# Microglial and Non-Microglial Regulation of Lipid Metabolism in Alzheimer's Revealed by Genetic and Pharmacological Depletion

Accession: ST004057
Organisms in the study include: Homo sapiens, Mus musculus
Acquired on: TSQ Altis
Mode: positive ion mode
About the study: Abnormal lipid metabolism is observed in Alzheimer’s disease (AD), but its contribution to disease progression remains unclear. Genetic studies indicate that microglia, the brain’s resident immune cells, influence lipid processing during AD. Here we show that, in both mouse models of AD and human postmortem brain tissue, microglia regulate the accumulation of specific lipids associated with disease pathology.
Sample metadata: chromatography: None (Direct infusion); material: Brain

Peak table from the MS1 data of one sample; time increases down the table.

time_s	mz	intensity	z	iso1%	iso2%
22	968.0	3.1e5	-	-	-
22	568.0	3.1e5	-	-	-
22	596.3	5.3e5	-	-	-
22	685.3	5.0e5	-	-	-
22	625.5	4.9e5	-	-	-
22	687.0	4.7e5	-	-	-
22	574.5	4.7e5	-	-	-
22	572.1	3.9e5	-	-	-
22	555.4	3.7e5	-	-	-
22	623.4	3.6e5	-	-	-
22	627.5	3.6e5	-	-	-
22	553.8	3.5e5	-	-	-
22	534.7	3.3e5	-	-	-
22	689.8	3.3e5	-	-	-
22	664.0	3.2e5	-	-	-
22	557.8	3.1e5	-	-	-
23	527.1	4.7e5	-	-	-
23	507.4	4.6e5	-	-	-
23	634.7	4.2e5	-	-	-
23	983.6	4.0e5	1	79	-
23	885.7	3.9e5	-	-	-
23	928.6	3.9e5	-	-	-
23	917.3	3.8e5	-	-	-
23	749.9	3.7e5	-	-	-
23	653.6	3.7e5	-	-	-
23	615.0	3.6e5	-	-	-
23	846.1	3.6e5	-	-	-
23	729.5	3.5e5	-	-	-
23	618.8	3.4e5	-	-	-
23	565.2	1.3e6	-	-	-
23	725.5	5.0e5	-	-	-
23	891.7	4.4e5	-	-	-
23	881.5	4.1e5	-	-	-
23	860.5	4.1e5	-	-	-
23	564.0	4.0e5	-	-	-
23	720.7	3.6e5	-	-	-
23	944.0	3.6e5	-	-	-
23	626.8	3.6e5	-	-	-
23	585.4	3.5e5	-	-	-
23	691.7	3.5e5	-	-	-
23	996.3	3.4e5	-	-	-
23	970.1	3.3e5	-	-	-
23	999.4	3.2e5	-	-	-
24	931.8	8.2e5	-	-	-
24	804.6	8.0e5	-	-	-
24	758.1	5.8e5	-	-	-
24	777.8	4.9e5	-	-	-
24	828.7	4.5e5	1	53	-
24	961.8	4.4e5	-	-	-
24	661.1	4.4e5	-	-	-
24	896.6	4.1e5	-	-	-
24	925.5	4.0e5	-	-	-
24	650.0	4.0e5	-	-	-
24	982.0	4.0e5	-	-	-
24	827.7	3.8e5	-	-	-
24	630.9	3.7e5	-	-	-
24	642.1	3.7e5	-	-	-
24	714.7	3.6e5	-	-	-
24	942.7	3.6e5	-	-	-
24	902.0	3.5e5	-	-	-
24	668.2	3.5e5	-	-	-
24	883.8	3.5e5	-	-	-
24	647.4	6.8e5	-	-	-
24	575.1	6.7e5	-	-	-
24	903.6	5.8e5	-	-	-
24	564.5	4.7e5	-	-	-
24	555.0	4.3e5	-	-	-
24	560.0	4.2e5	-	-	-
24	876.6	3.9e5	-	-	-
24	879.5	3.9e5	-	-	-
24	911.6	3.8e5	-	-	-
24	973.6	3.8e5	-	-	-
24	934.6	3.7e5	-	-	-
24	715.5	3.6e5	-	-	-
24	914.4	3.5e5	-	-	-
24	941.8	3.5e5	-	-	-
24	859.6	3.4e5	-	-	-
24	971.4	3.3e5	1	94	-
25	805.5	6.7e5	-	-	-
25	600.9	5.2e5	-	-	-
25	821.5	5.1e5	-	-	-
25	533.2	4.6e5	-	-	-
25	601.8	4.4e5	-	-	-
25	641.2	4.3e5	-	-	-
25	822.7	4.3e5	-	-	-
25	731.4	4.2e5	-	-	-
25	785.3	4.1e5	-	-	-
25	933.7	3.8e5	-	-	-
25	657.8	3.7e5	-	-	-
25	576.5	3.7e5	-	-	-
25	616.0	3.6e5	-	-	-
25	689.4	3.5e5	-	-	-
25	878.6	3.4e5	-	-	-
25	505.2	3.4e5	-	-	-
25	698.1	3.2e5	-	-	-
25	987.6	3.2e5	-	-	-
25	681.4	3.7e6	-	-	-
25	509.4	7.4e5	-	-	-
25	538.3	6.3e5	-	-	-
25	843.6	5.2e5	-	-	-
